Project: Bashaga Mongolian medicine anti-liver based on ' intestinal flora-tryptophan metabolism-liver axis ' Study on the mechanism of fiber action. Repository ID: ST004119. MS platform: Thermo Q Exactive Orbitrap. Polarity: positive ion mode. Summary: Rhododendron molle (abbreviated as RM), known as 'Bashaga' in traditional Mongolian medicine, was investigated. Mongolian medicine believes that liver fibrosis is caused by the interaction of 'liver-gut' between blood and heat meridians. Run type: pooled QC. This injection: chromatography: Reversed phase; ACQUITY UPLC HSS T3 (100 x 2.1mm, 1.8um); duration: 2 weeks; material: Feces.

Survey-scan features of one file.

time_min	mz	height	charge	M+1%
3.93	341.2691	8.0e5	-	-
3.93	397.2567	7.4e5	-	-
3.93	617.2483	7.3e5	-	-
3.93	377.2328	4.3e5	-	-
3.93	293.1858	2.8e5	-	-
3.97	305.1859	1.1e6	-	-
3.97	373.3059	1.0e6	-	-
3.97	128.1434	5.8e5	-	-
3.97	178.0862	5.5e5	-	-
3.97	116.1438	5.4e5	-	-
3.97	393.3119	4.3e5	-	-
3.97	138.0552	1.8e5	-	-
4.00	427.2669	1.9e6	-	-
4.00	363.3007	1.6e6	1	32
4.00	363.2530	1.6e6	1	36
4.00	277.2163	1.5e6	-	-
4.00	407.2796	1.4e6	1	23
4.00	109.0229	1.4e6	-	-
4.00	403.2482	1.3e6	1	27
4.00	442.3165	1.0e6	-	-
4.00	431.3159	8.3e5	1	31
4.00	113.0172	8.2e5	-	-
4.00	384.2382	7.9e5	-	-
4.00	294.2146	7.6e5	-	-
4.00	249.1122	7.4e5	-	-
4.00	385.2376	5.9e5	-	-
4.00	299.2371	5.4e5	-	-
4.00	287.2007	5.1e5	-	-
4.00	200.1628	4.4e5	-	-
4.00	471.3474	4.4e5	1	46
4.00	433.2959	2.6e5	-	-
4.00	417.2257	2.6e5	-	-
4.00	489.3578	2.6e5	-	-
4.00	177.1637	2.5e5	-	-
4.04	401.3375	2.0e6	-	-
4.04	369.2254	1.5e6	-	-
4.04	347.2430	1.4e6	-	-
4.04	414.3216	1.1e6	-	-
4.04	473.3265	1.0e6	1	41
4.04	164.1073	9.0e5	-	-
